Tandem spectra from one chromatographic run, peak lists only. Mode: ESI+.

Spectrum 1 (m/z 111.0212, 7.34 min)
strong (>30%): 96.0101 97.0082 87.0039 106.0141 97.0289 88.0254 109.0185 88.0053
medium (5-30%): 96.0434 100.0119

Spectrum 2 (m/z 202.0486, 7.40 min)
strong (>30%): 202.0459
medium (5-30%): 177.9665 195.9687 156.9745 146.9655 117.0700 136.9482 103.0709 120.0591
weak (<5%): 139.0532

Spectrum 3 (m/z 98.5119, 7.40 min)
strong (>30%): 87.0026
medium (5-30%): 96.0081 91.0049 92.9482

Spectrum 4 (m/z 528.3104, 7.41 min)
strong (>30%): 528.3125
medium (5-30%): 387.2939 510.2926 201.1646 516.2546 510.2518 519.0179 109.1030 437.1919 365.3160

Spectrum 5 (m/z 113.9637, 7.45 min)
strong (>30%): 113.9647 113.0689 114.0916
medium (5-30%): 113.0261 114.0287 114.0513

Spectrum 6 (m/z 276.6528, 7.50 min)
strong (>30%): 184.0772 131.0025 269.9756 201.9609 104.1119 268.1565 266.9292 162.9475 181.9670 89.0642

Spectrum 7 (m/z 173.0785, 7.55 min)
strong (>30%): 173.0777
medium (5-30%): 149.9453 144.9974 114.0927 74.9321 150.0643
weak (<5%): 151.9421 155.0862 133.9263

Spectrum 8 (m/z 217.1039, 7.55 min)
strong (>30%): 217.1039
medium (5-30%): 176.0211 191.1480 153.9378 97.1017 176.9634 173.9798 193.0267 107.0863 159.0060

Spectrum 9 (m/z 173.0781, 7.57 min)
strong (>30%): 173.0797
medium (5-30%): 99.9544 121.0989 167.9522 152.9600 150.9720
weak (<5%): 169.9470

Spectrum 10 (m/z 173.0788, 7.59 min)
strong (>30%): 173.0801
medium (5-30%): 155.9749 150.0115 167.9809 127.1083 148.9485 143.9768
weak (<5%): 104.0074 109.0988

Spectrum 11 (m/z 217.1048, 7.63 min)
strong (>30%): 217.1035
medium (5-30%): 155.9755 175.0894 101.0604 161.0154
weak (<5%): 80.9454 174.9554 193.9764

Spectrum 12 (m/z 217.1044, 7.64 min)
strong (>30%): 217.1018
medium (5-30%): 151.9384 192.9627 176.9601 174.9525 158.9103 194.9255 164.0177 169.9868 173.9827

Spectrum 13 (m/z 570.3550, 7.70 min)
strong (>30%): 184.0752 389.3080
medium (5-30%): 104.1056 534.2206 531.0835 516.7548 547.9995 552.3640 151.1087 201.0948

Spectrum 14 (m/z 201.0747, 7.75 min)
strong (>30%): 87.0311 201.0709 195.9620 136.0602 150.9798 177.8476 120.0591 132.9594
medium (5-30%): 101.0611 194.9926

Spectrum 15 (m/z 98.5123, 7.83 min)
strong (>30%): 87.0052 96.0102
medium (5-30%): 97.0090

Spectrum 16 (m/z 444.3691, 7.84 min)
strong (>30%): 444.3709
medium (5-30%): 427.3050 204.0535 240.8935 104.1077 428.3233 316.1576 85.0277 404.2740 145.0485

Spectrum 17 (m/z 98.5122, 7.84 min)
strong (>30%): 96.0087 97.0115
medium (5-30%): 87.0053 82.9965

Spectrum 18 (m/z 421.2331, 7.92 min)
strong (>30%): 421.2332
medium (5-30%): 363.2476 419.1871 179.0264 321.1512 149.0192 360.0933 320.9063 357.9164 146.9852

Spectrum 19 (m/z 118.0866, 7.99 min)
strong (>30%): 118.0868
medium (5-30%): 101.0554

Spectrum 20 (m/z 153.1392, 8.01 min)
strong (>30%): 153.1374
medium (5-30%): 76.9262 128.9321
weak (<5%): 133.9302

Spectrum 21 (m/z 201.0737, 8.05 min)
strong (>30%): 201.0710 177.9790 177.9573
medium (5-30%): 98.9776 120.0566 141.9403 183.1066 153.0092 85.0377 95.0835

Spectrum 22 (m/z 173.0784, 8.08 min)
strong (>30%): 173.0774
medium (5-30%): 149.9395 153.9549 154.9335 167.9788 148.9762 160.0722 167.9583 142.9654 149.9757

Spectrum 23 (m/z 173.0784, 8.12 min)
strong (>30%): 173.0794
medium (5-30%): 149.9456 114.9517 170.0700 125.9896 131.9641 167.9461 167.9736 132.9615
weak (<5%): 157.8453

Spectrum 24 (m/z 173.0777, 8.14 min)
strong (>30%): 173.0794
medium (5-30%): 131.9313 149.9404 142.9718 139.1085 146.9734
weak (<5%): 157.1174 148.9449

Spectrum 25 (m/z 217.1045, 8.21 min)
strong (>30%): 217.1055
medium (5-30%): 192.7969 196.0566 116.9709 158.1510 213.9666 153.9365 139.1096 201.1001 134.9742

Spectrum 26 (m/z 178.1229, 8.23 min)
strong (>30%): 178.1242
medium (5-30%): 119.0479 170.9009 135.9677 91.0544 174.0087 134.0074 149.0118 155.9372 137.9752

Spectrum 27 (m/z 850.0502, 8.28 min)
strong (>30%): 807.9969 850.0392
medium (5-30%): 765.9791 809.0175 298.1103 184.0739 808.9716 818.4647 675.9791 381.3126

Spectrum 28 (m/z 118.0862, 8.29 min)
strong (>30%): 118.0862
medium (5-30%): 76.9310

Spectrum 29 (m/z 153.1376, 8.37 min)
strong (>30%): 153.1386
medium (5-30%): 98.1070 125.0975

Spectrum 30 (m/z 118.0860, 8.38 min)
strong (>30%): 118.0858
medium (5-30%): 95.5093

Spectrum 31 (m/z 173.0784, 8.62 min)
strong (>30%): 173.0775
medium (5-30%): 149.9399 151.9391 167.9496 133.0200 118.9426 126.9691
weak (<5%): 131.9268 139.1078

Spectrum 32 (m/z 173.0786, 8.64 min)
strong (>30%): 173.0781
medium (5-30%): 167.9502 131.9288 83.0242 143.9662 109.9516 144.9664
weak (<5%): 154.9404 169.9447 150.0125

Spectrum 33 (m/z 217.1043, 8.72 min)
strong (>30%): 217.1055
medium (5-30%): 133.9327 176.0241 104.0307 135.9306 139.1125 146.9590 152.0509 198.1134 199.1723

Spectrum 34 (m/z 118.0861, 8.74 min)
strong (>30%): 118.0861
weak (<5%): 108.9508

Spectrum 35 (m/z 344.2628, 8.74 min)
strong (>30%): 344.2631
medium (5-30%): 240.2330 174.0486 324.8867 199.0742 280.9065 267.0979 342.2738 124.9656 255.3037

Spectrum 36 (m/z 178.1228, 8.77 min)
strong (>30%): 178.1259
medium (5-30%): 119.0458 160.9516 161.0777 108.0868 154.9639
weak (<5%): 153.9344 120.0771 149.0133 109.9675

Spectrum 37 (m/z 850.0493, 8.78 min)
strong (>30%): 807.9960 850.0577
medium (5-30%): 809.0084 772.7732 508.5077 829.9846 386.9219 330.9200 341.3069 627.7112

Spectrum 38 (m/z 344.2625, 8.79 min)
strong (>30%): 344.2606
medium (5-30%): 219.2106 109.1005 298.2538 301.9004 299.2520 237.2253 245.2234 136.1142 163.0823

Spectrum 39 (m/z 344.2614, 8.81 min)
strong (>30%): 344.2621
medium (5-30%): 298.2594 240.2413 240.2700 311.2606 163.0717 342.2857 95.0882 123.0818 109.0894

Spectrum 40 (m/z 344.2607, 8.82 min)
strong (>30%): 344.2638
medium (5-30%): 329.2671 240.2712 298.2507 240.2324 327.2397 237.1033 77.0041 229.1495 291.0803

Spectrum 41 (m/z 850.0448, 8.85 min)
strong (>30%): 807.9948 809.0197
medium (5-30%): 675.9816 428.3615 397.1537 240.1359 369.1852 594.0114 386.1866 124.9985

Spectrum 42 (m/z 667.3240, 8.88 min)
strong (>30%): 341.3044 667.3176
medium (5-30%): 342.3102 650.3032 155.0068 247.0597 649.3062 309.0117 495.3022 184.0708

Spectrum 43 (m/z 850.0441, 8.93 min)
strong (>30%): 808.0024
medium (5-30%): 809.0035 850.0354 175.9886 184.0773 313.2782 808.9471 351.2563 675.9828 219.1263

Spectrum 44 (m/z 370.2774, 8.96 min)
strong (>30%): 324.2672 157.0435 88.0371 266.2972 248.8815 278.2969 316.8988 266.2487 115.0416 171.0598

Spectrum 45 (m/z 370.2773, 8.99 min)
strong (>30%): 370.2756
medium (5-30%): 363.9534 250.1196 296.8559 123.0809 368.7017 162.8586 266.2895 87.0280 81.0726

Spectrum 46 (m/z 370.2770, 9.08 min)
strong (>30%): 370.2777
medium (5-30%): 266.2850 97.1024 96.0906 357.0698 368.1873 183.1869 325.2762 82.9442 109.0997

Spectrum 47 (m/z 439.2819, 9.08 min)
strong (>30%): 313.2709 183.0393
medium (5-30%): 421.2742 314.2799 422.2717 89.0627 127.0151 86.0972 175.1524 420.2487

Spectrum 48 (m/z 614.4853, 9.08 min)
strong (>30%): 614.4802 133.0862 415.2593
medium (5-30%): 242.0158 383.8796 553.2816 344.4078 241.1058 415.1761 471.2377

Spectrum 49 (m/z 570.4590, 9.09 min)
strong (>30%): 570.4600 371.2318
medium (5-30%): 89.0598 177.1133 133.0900 554.0165 155.9777 400.7217 277.1745 283.1869

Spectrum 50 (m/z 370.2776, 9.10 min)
strong (>30%): 370.2747
medium (5-30%): 164.9320 324.2721 215.1312 168.9244 266.2647 268.2628 184.0588 121.0980 262.2656

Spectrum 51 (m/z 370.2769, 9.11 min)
strong (>30%): 370.2781
medium (5-30%): 366.1978 81.0316 355.2390 76.0204 266.2815 324.2831 338.8827 313.0761 326.9764

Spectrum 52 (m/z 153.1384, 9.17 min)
strong (>30%): 153.1375
medium (5-30%): 132.9686
weak (<5%): 135.0309

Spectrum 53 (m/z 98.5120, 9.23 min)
strong (>30%): 96.0086 86.9959 97.0075 83.9972
medium (5-30%): 95.0115

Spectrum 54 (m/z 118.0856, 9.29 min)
strong (>30%): 118.0863
weak (<5%): 94.9438

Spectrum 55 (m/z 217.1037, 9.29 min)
strong (>30%): 217.1059
medium (5-30%): 174.8960 97.1038 174.9393 185.9985 195.0375 199.1324 184.9532 194.9946 158.9850

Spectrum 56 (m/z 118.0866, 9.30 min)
strong (>30%): 118.0865
weak (<5%): 94.9417

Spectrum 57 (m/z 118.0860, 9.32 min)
strong (>30%): 118.0854
medium (5-30%): 117.9543 117.9344 116.9681 117.9772
weak (<5%): 117.0747

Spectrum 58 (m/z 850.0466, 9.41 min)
strong (>30%): 808.0018
medium (5-30%): 846.5687 850.0456 809.0020 102.0726 184.0816 210.9214 507.5056 421.2680 807.3417

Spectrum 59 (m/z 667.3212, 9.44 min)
strong (>30%): 341.3008
medium (5-30%): 155.0120 667.3172 529.9666 643.5601 372.1161 428.2754 295.1994 557.2438 647.9911

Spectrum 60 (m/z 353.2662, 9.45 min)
strong (>30%): 353.2642
medium (5-30%): 331.3114 230.1446 333.2855 284.8832 220.9045 162.0088 130.9996 183.1085 332.3055

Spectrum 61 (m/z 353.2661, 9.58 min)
strong (>30%): 353.2650
medium (5-30%): 351.2146 331.1598 333.1260 125.0203 311.2018 331.3060 233.0678 329.1675 181.0517

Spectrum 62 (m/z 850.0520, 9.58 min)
strong (>30%): 808.0035
medium (5-30%): 245.9357 809.0184 850.0569 808.9927 184.0718 190.1196 335.1829 521.1302 712.8284

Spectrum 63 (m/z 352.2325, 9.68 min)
strong (>30%): 104.0462 272.8814 159.1214 350.2433 80.9506 103.0585 102.0917 237.1240 145.1070 213.0448

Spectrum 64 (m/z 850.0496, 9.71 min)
strong (>30%): 807.9965 850.0434
medium (5-30%): 675.9695 809.0035 598.3052 256.8209 848.3809 415.0604 471.9685 238.9671

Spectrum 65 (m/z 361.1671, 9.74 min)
strong (>30%): 361.1649 249.0479 359.1584
medium (5-30%): 205.0150 169.0167 174.9910 213.0207 155.0027 229.0352 201.0060

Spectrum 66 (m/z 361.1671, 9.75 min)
strong (>30%): 361.1663 359.1667
medium (5-30%): 231.0314 229.0318 223.0273 198.9974 263.0578 207.0083 230.0439 195.0289

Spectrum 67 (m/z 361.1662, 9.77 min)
strong (>30%): 361.1641 359.1675 229.0338 207.0667
medium (5-30%): 174.9882 223.0215 142.9994 241.0370 251.0329 164.9973

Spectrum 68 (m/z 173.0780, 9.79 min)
strong (>30%): 173.0763
medium (5-30%): 160.9942 154.9691 86.0875 149.9359 132.9297 144.9852 97.0633 103.9588 150.9705

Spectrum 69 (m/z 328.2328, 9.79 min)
strong (>30%): 328.2327 306.2906 294.9842 133.1022 127.1127 231.0377 266.1114 292.1096 215.0266 207.1747

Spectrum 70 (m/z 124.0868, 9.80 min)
strong (>30%): 124.0858
weak (<5%): 116.9679

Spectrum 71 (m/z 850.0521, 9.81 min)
strong (>30%): 808.0003 809.0026 850.0557
medium (5-30%): 184.0717 675.9753 319.1236 835.4147 234.9646 689.0452 135.1188

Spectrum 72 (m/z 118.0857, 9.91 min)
strong (>30%): 118.0863
medium (5-30%): 76.9298

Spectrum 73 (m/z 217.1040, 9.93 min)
strong (>30%): 217.1052
medium (5-30%): 133.9318 151.9419 174.9587 97.1033 176.9514

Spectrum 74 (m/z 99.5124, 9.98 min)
strong (>30%): 88.0038 97.0098 96.0080
medium (5-30%): 85.9469

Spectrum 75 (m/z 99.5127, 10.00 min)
strong (>30%): 88.0062 96.0091 98.0045 97.0090 92.9463 86.9977

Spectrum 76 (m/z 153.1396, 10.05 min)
strong (>30%): 153.1381
medium (5-30%): 136.1657
weak (<5%): 124.0825

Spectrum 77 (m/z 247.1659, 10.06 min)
strong (>30%): 124.0851
medium (5-30%): 201.9930 190.9810 148.0853 177.9570 202.1145 108.0662 186.9651 90.9775

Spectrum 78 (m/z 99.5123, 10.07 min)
strong (>30%): 97.0093 99.5097 87.0005
medium (5-30%): 88.0033

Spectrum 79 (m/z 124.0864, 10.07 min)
strong (>30%): 124.0863
medium (5-30%): 124.0402 123.9479 123.9665 123.0940
weak (<5%): 122.9602 123.0557

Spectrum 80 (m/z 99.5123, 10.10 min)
strong (>30%): 97.0091 96.0067 87.0037 98.0066
medium (5-30%): 88.0217 97.0266

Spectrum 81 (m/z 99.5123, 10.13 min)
strong (>30%): 98.0086 96.0081 77.9970 89.0234 92.9440

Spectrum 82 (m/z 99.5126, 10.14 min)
strong (>30%): 97.0083 96.0110 89.0038
medium (5-30%): 92.9505

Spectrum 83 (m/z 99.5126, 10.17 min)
strong (>30%): 88.0068 98.0070 97.0105 96.0082 97.0287 89.0037

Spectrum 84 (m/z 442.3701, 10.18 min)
strong (>30%): 442.3697
medium (5-30%): 273.1154 173.0772 360.8737 213.1716 121.0989 151.1135 399.2498 401.3519 436.7397

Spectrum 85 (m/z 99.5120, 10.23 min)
strong (>30%): 97.0118 88.0042 96.0124
medium (5-30%): 87.0070

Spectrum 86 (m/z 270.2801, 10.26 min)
strong (>30%): 270.2796
medium (5-30%): 208.1682 178.9259 175.1336 234.9086 268.2579 169.1215 225.1631
weak (<5%): 95.0822 237.9628

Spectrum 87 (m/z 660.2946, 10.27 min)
strong (>30%): 660.2936 643.6243 584.2422
medium (5-30%): 338.0265 640.3123 391.1586 120.1017 653.8109 121.1024 608.0191

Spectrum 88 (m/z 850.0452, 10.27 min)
strong (>30%): 807.9996
medium (5-30%): 809.0035 675.9711 850.0360 448.1119 539.1311 217.1059 823.3481 543.9608 168.0412

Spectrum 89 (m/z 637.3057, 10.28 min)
strong (>30%): 637.3050 581.2451
medium (5-30%): 393.0886 525.1797 337.0237 582.2506 147.1148 394.0834
weak (<5%): 260.9854 119.0943

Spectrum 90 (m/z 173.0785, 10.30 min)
strong (>30%): 173.0787
medium (5-30%): 108.9569 114.9428 146.9897 149.9369 154.9632 143.9798 131.9482

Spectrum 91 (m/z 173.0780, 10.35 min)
strong (>30%): 173.0779
medium (5-30%): 169.9490 114.1225 111.0809 130.9307 128.9698 115.0345 149.9603

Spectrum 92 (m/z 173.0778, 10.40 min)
strong (>30%): 173.0806
medium (5-30%): 169.9547 109.9691 155.9761 155.1401 157.1239 131.9266

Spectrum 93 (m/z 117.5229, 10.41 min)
strong (>30%): 112.9538

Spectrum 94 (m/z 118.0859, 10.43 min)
strong (>30%): 118.0868
medium (5-30%): 97.0149

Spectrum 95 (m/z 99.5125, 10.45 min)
strong (>30%): 97.0075 98.0085 88.0050
medium (5-30%): 88.0227 92.9464 87.0053

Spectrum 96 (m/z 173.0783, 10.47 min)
strong (>30%): 173.0798
medium (5-30%): 142.9661 109.1006 155.9733 111.1201 151.9425 156.9831 149.9611
weak (<5%): 167.9668

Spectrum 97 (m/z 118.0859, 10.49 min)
strong (>30%): 118.0856
medium (5-30%): 106.0115

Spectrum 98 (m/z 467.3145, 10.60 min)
strong (>30%): 183.0394 341.3063
medium (5-30%): 449.2991 201.0525 342.3152 282.1710 155.0114 465.3507 95.0992 404.1394

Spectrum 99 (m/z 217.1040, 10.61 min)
strong (>30%): 217.1051
medium (5-30%): 133.9295 151.9414 173.0907 174.9541 130.0663 80.9462 172.9809 214.9282

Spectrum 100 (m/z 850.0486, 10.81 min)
strong (>30%): 807.9977 850.0443 809.0116
medium (5-30%): 675.9808 846.5831 299.2616 471.9661 807.8118 159.1003 333.2206

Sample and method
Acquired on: maXis
Run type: pooled QC
Dataset: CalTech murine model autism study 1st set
